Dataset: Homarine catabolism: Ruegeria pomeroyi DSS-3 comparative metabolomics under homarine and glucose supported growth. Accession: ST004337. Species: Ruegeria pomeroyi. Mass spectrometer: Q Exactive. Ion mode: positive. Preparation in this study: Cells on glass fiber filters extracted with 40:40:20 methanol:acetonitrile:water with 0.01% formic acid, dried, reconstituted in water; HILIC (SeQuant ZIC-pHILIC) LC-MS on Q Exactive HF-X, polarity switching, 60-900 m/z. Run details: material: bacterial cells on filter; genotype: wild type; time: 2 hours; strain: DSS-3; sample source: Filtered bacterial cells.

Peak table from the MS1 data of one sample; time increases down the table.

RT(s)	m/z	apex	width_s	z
1345	74.061	1.4e5	16	-
1352	119.082	2.6e4	14	-
1357	80.050	1.2e5	90	-
1358	226.936	3.0e4	139	-
1360	76.076	1.7e4	30	-
1361	74.061	1.6e5	18	-
1362	84.012	1.8e4	16	-
1363	140.017	1.6e4	22	-
1367	144.102	1.6e4	21	-
1373	188.942	2.4e4	58	-
1373	100.087	1.8e4	46	-
1374	378.901	1.6e4	39	-
1374	166.071	2.8e4	113	-
1375	274.994	1.7e4	27	-
1377	95.050	1.1e5	30	-
1377	280.984	2.0e4	87	-
1378	297.960	2.9e4	82	-
1378	82.538	1.7e4	27	-
1379	139.061	1.6e4	7	-
1381	218.896	2.5e4	144	-
1384	99.045	1.6e4	13	-
1387	261.946	6.3e4	66	-
1387	212.986	5.9e4	50	-
1387	144.927	5.6e4	27	-
1387	304.937	5.3e4	63	-
1387	192.062	3.0e4	19	-
1387	201.973	2.2e4	71	-
1387	215.973	1.8e4	49	-
1388	112.062	9.4e4	10	-
1388	221.023	5.2e4	41	-
1388	237.001	4.9e4	54	-
1388	221.017	4.8e4	68	-
1388	199.006	4.7e4	27	-
1388	96.056	4.4e4	11	-
1388	253.965	4.1e4	45	-
1388	328.978	3.0e4	73	-
1388	120.056	2.9e4	12	-
1388	122.970	2.4e4	120	-
1388	223.954	2.3e4	82	-
1388	221.071	2.0e4	11	-
1388	84.081	1.8e4	7	-
1388	138.027	1.6e4	7	-
1389	219.989	4.8e4	43	-
1389	198.009	3.3e4	33	-
1389	97.051	2.1e4	22	-
1389	108.045	1.7e4	26	-
1389	143.011	4.9e4	121	-
1389	179.010	3.9e4	64	-
1389	334.090	2.1e4	11	-
1389	199.996	2.1e4	35	-
1389	217.008	1.9e4	6	-
1389	187.945	1.8e4	28	-
1389	345.916	1.7e4	34	-
1390	120.972	1.3e5	232	1
1390	163.033	8.3e4	504	1
1390	183.028	4.2e4	69	-
1390	182.032	3.8e4	51	-
1390	237.987	3.6e4	48	-
1390	60.067	3.5e4	23	-
1390	247.960	2.7e4	29	-
1390	136.946	2.2e4	56	-
1390	257.930	1.7e4	18	-
1391	75.056	1.7e5	53	-
1391	181.031	1.3e5	108	-
1391	70.041	1.7e4	19	-
1391	274.944	1.7e4	25	-
1392	219.983	2.1e4	61	-
1392	325.960	1.8e4	20	-
1392	314.001	1.7e4	26	-
1393	166.046	1.4e5	146	-
1393	195.974	1.3e5	136	1
1393	197.017	7.1e4	96	-
1393	203.007	5.9e4	67	-
1393	260.912	4.3e4	28	-
1393	218.984	3.1e4	86	-
1393	217.950	2.8e4	64	-
1393	208.039	2.0e4	11	-
1393	239.985	1.9e4	34	-
1394	182.024	7.9e4	138	-
1394	199.041	6.9e4	112	-
1394	231.983	5.7e4	45	-
1394	284.988	3.7e4	24	-
1394	203.993	2.3e4	58	-
1395	140.082	8.3e4	33	-
1395	136.950	5.7e4	54	-
1395	239.964	5.1e4	144	-
1395	236.953	1.8e4	18	-
1396	137.981	2.4e4	56	-
1396	220.990	1.9e4	14	-
1396	362.927	1.9e4	32	-
1397	244.934	2.5e4	36	-
1397	403.938	2.5e4	48	-
1397	259.963	2.1e4	50	-
1398	92.037	5.1e4	8	-
1398	152.036	1.7e4	25	-
1399	75.056	1.9e5	5	-
1399	274.994	2.2e4	5	-
1399	202.917	2.0e4	68	-
1399	260.997	2.0e4	56	-
1399	201.030	1.8e4	33	-
1400	238.988	1.6e4	41	-
1401	110.072	7.8e4	468	-
1401	91.042	2.1e4	54	-
1401	195.123	1.7e4	13	-
1401	115.076	1.6e4	11	-
1402	140.021	7.8e4	472	-
1402	179.997	2.0e4	71	-
1402	219.971	1.8e4	14	-
1403	374.903	2.1e4	42	-
1404	256.165	1.6e4	21	-
1406	140.017	1.9e4	16	-
1406	140.067	1.8e4	33	-
1406	144.043	1.7e4	60	-
1406	87.056	1.7e5	23	-
1406	153.033	2.4e4	76	-
1408	269.011	2.5e4	44	-
1408	311.945	1.8e4	39	-
1409	92.037	4.8e4	12	-
1409	94.547	1.9e4	23	-
1410	179.990	1.8e4	10	-
1411	375.938	2.4e4	36	-
1411	346.982	2.2e4	20	-
1412	60.067	2.5e4	6	-
1412	256.983	2.0e4	91	-
1413	127.050	2.1e4	35	-
1414	325.960	1.8e4	15	-
1415	199.949	2.7e4	26	-
1415	222.953	2.3e4	29	-
1415	183.939	1.8e4	38	-
1415	274.994	1.8e4	23	-
1416	437.925	2.6e4	80	-
1417	168.044	2.9e4	51	-
1417	273.960	2.1e4	71	-
1417	300.966	1.7e4	15	-
1418	181.939	5.2e4	47	-
1418	259.916	1.8e4	12	-
1418	239.027	1.7e4	7	-
1419	154.990	1.3e5	39	-
1419	158.118	2.0e4	47	-
1419	165.064	1.7e4	57	-
1419	311.966	1.6e4	7	-
1420	60.067	3.2e4	8	-
1420	179.035	2.1e4	20	-
1420	152.036	1.8e4	13	-
1420	228.232	1.7e4	4	-
1421	351.937	2.7e4	47	-
1421	419.915	1.7e4	36	-
1421	185.941	1.7e4	26	-
1421	140.067	1.6e4	9	-
1422	200.042	1.8e4	50	-
1422	196.017	2.5e4	44	-
1424	94.046	1.7e5	93	-
1424	198.001	6.4e4	135	-
1424	378.901	2.2e4	41	-
1424	172.097	1.9e4	33	-
1424	234.134	1.6e4	36	-
1425	91.543	2.2e4	10	-
1425	145.934	2.0e4	48	-
1425	325.960	1.8e4	15	-
1425	96.024	1.6e4	8	-
1426	127.075	2.2e4	12	-
1426	113.060	1.7e4	40	-
1427	173.001	2.2e4	28	-
1427	134.045	1.7e4	8	-
1429	115.076	1.8e4	28	-
1429	259.963	1.7e4	16	-
1429	190.957	1.6e4	42	-
1430	128.107	2.5e4	51	-
1430	156.983	2.1e4	25	-
1430	131.974	2.0e4	27	-
1430	157.979	2.0e4	57	-
1430	150.066	1.8e4	47	-
1430	61.050	1.7e4	24	-
1431	90.092	1.5e5	36	-
1431	251.978	1.7e4	21	-
1432	77.039	2.9e4	47	-
1432	60.067	2.7e4	5	-
1432	327.944	2.3e4	25	-
1432	206.934	1.7e4	16	-
1433	225.021	4.5e4	75	-
1433	283.954	2.2e4	85	-
1433	240.142	2.2e4	51	-
1433	126.041	2.0e4	66	-
1433	187.978	2.0e4	32	-
1433	209.154	1.9e4	12	-
1434	139.098	7.0e4	9	-
1434	61.051	2.3e4	24	-
1434	142.004	2.0e4	50	-
1434	230.085	1.9e4	25	-
1434	403.938	1.9e4	13	-
1434	152.036	1.8e4	8	-
1435	239.028	2.3e4	13	-
1435	277.098	1.7e4	13	-
1435	311.945	1.7e4	5	-
1435	186.149	1.6e4	14	-
1436	93.022	1.9e5	35	-
1436	259.008	2.7e4	20	-
1436	163.075	1.9e4	28	-
1436	158.081	1.8e4	12	-
1436	190.050	1.7e4	10	-
